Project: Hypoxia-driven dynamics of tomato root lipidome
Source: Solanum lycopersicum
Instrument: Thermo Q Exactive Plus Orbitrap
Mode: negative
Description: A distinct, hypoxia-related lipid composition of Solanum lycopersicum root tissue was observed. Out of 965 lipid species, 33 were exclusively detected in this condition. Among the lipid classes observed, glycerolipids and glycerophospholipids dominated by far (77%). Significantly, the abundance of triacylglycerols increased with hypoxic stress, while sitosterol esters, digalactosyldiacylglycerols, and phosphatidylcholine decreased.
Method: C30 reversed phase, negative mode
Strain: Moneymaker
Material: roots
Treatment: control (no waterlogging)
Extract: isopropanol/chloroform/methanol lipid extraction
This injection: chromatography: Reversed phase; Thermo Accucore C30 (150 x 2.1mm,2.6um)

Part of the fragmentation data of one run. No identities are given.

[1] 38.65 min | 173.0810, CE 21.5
173.0809	999
111.0801	606
116.9269	105
131.0812	81
99.9242	72
145.0344	71
115.9193	57
59.0124	51
129.0913	48
156.8936	44
127.1115	41
155.8858	37
129.0550	29
159.0131	27
129.9603	21
62.0675	20

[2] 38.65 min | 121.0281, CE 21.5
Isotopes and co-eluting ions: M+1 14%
121.0281	999
94.0286	70
57.0354	38
57.9064	35

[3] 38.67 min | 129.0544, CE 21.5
99.9245	999
85.0280	597
101.0227	214
84.9371	187

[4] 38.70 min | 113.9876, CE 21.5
97.9299	999
69.9976	557
68.9942	481
71.0710	161
113.9878	100
62.0933	37

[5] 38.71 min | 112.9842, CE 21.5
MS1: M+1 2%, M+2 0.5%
68.9942	999
112.9842	87

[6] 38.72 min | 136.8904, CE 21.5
136.8905	999
93.0331	113

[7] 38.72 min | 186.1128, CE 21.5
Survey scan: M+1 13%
186.1127	999
125.0958	630
158.8920	501
142.8970	348
142.1231	27
99.9246	27
124.0836	21

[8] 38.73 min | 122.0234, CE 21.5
122.0235	999
70.6049	589
94.0283	354
89.1657	91

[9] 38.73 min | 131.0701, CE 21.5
113.9248	999
99.9243	367
87.0436	227
131.0701	117
85.0643	81
98.9377	81
69.0331	43
66.0830	34
81.9397	30

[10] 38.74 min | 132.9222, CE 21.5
115.9193	999
132.9222	175
100.9322	90
116.9195	50

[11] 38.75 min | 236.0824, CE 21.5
178.0401	999
176.0240	912
203.9405	388
204.9398	356
91.9298	308
236.0822	280
174.0080	248
103.9187	207
145.9295	165
190.9274	132
146.9372	125
162.8928	125
160.8853	119
198.8991	107
56.9409	100
120.9130	94

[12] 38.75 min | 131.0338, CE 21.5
113.9249	999
99.9242	282
87.0437	182
131.0336	105
85.0643	94
98.9379	76
113.0227	34

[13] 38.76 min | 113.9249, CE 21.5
113.9249	999
97.9299	121
68.9942	84
69.9976	71
52.9863	7

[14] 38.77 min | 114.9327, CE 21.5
114.9327	999
99.9243	754
97.9299	106
68.9942	23

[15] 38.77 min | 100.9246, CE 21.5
100.9321	999
100.9246	298
99.9243	293
100.8985	8
100.9624	6

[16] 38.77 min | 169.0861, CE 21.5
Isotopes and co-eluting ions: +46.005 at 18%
125.0958	999
169.0858	386
71.0488	134
125.0596	118
97.0642	80
123.0808	48
141.0914	44
101.1053	38

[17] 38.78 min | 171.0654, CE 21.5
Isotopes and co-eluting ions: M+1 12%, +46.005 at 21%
127.0751	999
171.0652	351
109.0646	162
127.1116	118
157.9587	72

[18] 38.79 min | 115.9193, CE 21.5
115.9193	999
99.9243	120
71.1692	15

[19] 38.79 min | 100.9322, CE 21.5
100.9321	999
100.9246	269
99.9243	250
100.9666	8
100.9014	5

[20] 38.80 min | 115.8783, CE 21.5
99.9243	999
115.8788	54

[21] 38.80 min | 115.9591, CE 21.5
99.9243	999
115.9599	47

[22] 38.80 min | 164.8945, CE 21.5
164.8949	999
71.0317	102
121.0284	75
96.9588	64

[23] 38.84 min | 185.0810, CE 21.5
156.8938	999
140.8987	704
141.0908	369
185.0812	217
125.0958	99
99.9245	77
123.0802	57
141.0534	32
81.8926	30

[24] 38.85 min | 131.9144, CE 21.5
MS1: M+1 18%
115.9193	999
100.9321	60
99.9244	59

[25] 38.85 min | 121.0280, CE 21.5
121.0282	999
94.0285	74
100.9245	52

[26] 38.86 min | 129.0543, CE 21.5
99.9244	999
85.0280	448
101.0225	325
129.0543	185
52.9937	150
118.0371	147

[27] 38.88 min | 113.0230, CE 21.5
68.9942	999

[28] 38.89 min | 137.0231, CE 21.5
137.0232	999
93.0331	867
108.0201	220

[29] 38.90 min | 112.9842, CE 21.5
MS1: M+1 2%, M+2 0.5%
68.9942	999
112.9842	92

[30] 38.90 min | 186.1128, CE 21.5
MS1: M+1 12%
186.1127	999
125.0958	532
158.8920	313
142.8970	259
99.9242	42
136.9626	24
134.0592	22
182.2173	22

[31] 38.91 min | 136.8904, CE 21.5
136.8905	999
93.0330	98
70.8901	85
70.8943	28

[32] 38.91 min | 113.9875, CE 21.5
97.9298	999
68.9943	700
69.9977	468
113.9877	129
92.9338	54

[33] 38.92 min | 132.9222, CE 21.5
115.9193	999
132.9222	177
100.9321	100
116.9196	37

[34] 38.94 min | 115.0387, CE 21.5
99.9243	999
97.9298	98
70.9823	46

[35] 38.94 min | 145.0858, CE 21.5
115.9193	999
100.9322	381
116.9195	110
99.9243	53
116.9273	47
101.9323	44

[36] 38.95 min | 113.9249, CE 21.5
113.9249	999
97.9299	117
68.9942	85
69.9976	75

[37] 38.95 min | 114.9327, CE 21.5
114.9327	999
99.9243	751
97.9297	110
68.9942	23

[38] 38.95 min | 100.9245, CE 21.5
100.9321	999
99.9243	316
100.9246	308
100.9014	9
100.9666	5

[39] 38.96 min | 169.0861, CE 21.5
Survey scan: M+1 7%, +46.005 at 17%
125.0958	999
169.0859	360
70.0863	347
71.0487	99
125.0595	66
93.9221	37
117.9767	37

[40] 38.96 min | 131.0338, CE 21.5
113.9248	999
99.9243	287
87.0436	281
131.0338	145
85.0643	113
98.9377	62
113.0235	53
76.8974	36

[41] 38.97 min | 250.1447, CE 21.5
250.1447	999
204.9792	35
103.9183	34
222.0856	33
115.0748	31
215.9237	31

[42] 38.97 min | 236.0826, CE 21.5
178.0399	999
176.0244	769
103.9187	319
236.0833	215
203.9403	186
87.9238	167
174.0084	166
91.9299	163
145.9294	162
126.9951	111
152.8510	110
54.0733	107
142.0083	105
80.0086	101

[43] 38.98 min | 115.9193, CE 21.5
115.9193	999
99.9243	114
71.1701	15

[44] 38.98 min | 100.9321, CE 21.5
100.9321	999
99.9243	271
100.9246	241
100.8968	6
100.9641	6

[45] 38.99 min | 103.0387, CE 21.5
100.9242	999
57.0331	780
103.0386	502
99.9245	307
59.0123	176
68.9155	117

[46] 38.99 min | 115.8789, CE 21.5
99.9243	999
115.8823	46

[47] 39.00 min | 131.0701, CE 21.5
113.9248	999
99.9243	386
87.0438	257
131.0703	132
85.0643	92
73.9232	37

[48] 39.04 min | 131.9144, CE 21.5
115.9193	999
99.9242	85
100.9321	74

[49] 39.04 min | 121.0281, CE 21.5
121.0282	999
69.9946	244
69.9989	166
94.0285	72
116.0138	36

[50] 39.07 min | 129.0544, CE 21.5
70.9993	999
99.9242	564
85.0280	550
129.0535	303
101.0231	260

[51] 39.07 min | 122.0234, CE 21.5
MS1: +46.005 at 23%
122.0237	999
94.0283	355
84.8702	59

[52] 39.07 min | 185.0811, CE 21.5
156.8936	999
140.8988	610
69.9128	541
141.0908	488
185.0809	279
125.0959	131
99.9243	83
92.9514	48

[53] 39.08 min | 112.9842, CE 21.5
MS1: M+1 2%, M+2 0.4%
68.9942	999
112.9842	96

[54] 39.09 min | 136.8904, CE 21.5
136.8905	999
93.0331	80

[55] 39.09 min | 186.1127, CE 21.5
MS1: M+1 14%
186.1127	999
125.0958	528
158.8922	231
142.8971	185
70.8913	151
169.0859	40
99.9246	36
105.8656	23

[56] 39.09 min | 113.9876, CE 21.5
97.9297	999
69.9975	668
68.9942	658
113.9875	120

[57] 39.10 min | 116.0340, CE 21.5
99.9243	999
100.9245	54

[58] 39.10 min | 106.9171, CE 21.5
70.2099	999
106.9169	683
89.9242	337
66.1259	117
55.3635	100
72.2482	98
70.3694	93
67.8323	91

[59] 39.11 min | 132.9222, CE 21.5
115.9193	999
132.9222	191
100.9322	90
116.9197	47

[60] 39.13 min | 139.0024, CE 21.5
139.0028	999
111.0073	479

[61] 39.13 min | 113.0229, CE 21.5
68.9942	999

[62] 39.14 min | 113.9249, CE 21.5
113.9249	999
97.9299	109
68.9942	86
69.9976	77

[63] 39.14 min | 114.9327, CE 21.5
114.9327	999
99.9243	736
97.9299	110
68.9942	49

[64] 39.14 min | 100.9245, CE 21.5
100.9321	999
99.9243	365
100.9246	331
100.9642	6
100.8971	5

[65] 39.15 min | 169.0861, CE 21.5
125.0958	999
169.0857	439
125.0595	99
71.0490	65
100.0785	50

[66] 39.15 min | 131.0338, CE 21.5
113.9249	999
99.9243	302
87.0435	299
131.0339	145
85.0643	99
98.9377	79
102.9794	44
103.0785	41
53.0563	40
50.0413	37

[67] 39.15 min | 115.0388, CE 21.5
99.9243	999
97.9299	101
68.9941	42

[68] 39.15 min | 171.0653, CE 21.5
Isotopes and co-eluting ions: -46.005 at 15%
127.0750	999
171.0650	307
127.1113	136
109.0640	91
80.8775	83
99.0795	81
57.0241	75

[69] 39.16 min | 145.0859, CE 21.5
115.9193	999
100.9321	731
116.9194	93
101.9322	78
99.9242	63
116.9272	55

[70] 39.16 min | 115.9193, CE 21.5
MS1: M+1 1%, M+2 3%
115.9193	999
99.9243	121
100.9247	5

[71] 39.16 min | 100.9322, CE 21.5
100.9321	999
99.9243	290
100.9245	282
100.9008	7
100.9666	5

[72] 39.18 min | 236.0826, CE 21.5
70.0493	999
176.0246	837
178.0398	807
103.9187	410
91.9299	168
174.0090	148
167.9813	114
57.9002	108
204.9413	107

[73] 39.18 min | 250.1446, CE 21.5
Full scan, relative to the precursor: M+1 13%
250.1447	999
103.9190	44
204.9800	38
53.0109	37
153.0324	28

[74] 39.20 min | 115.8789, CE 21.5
99.9243	999
70.6049	140
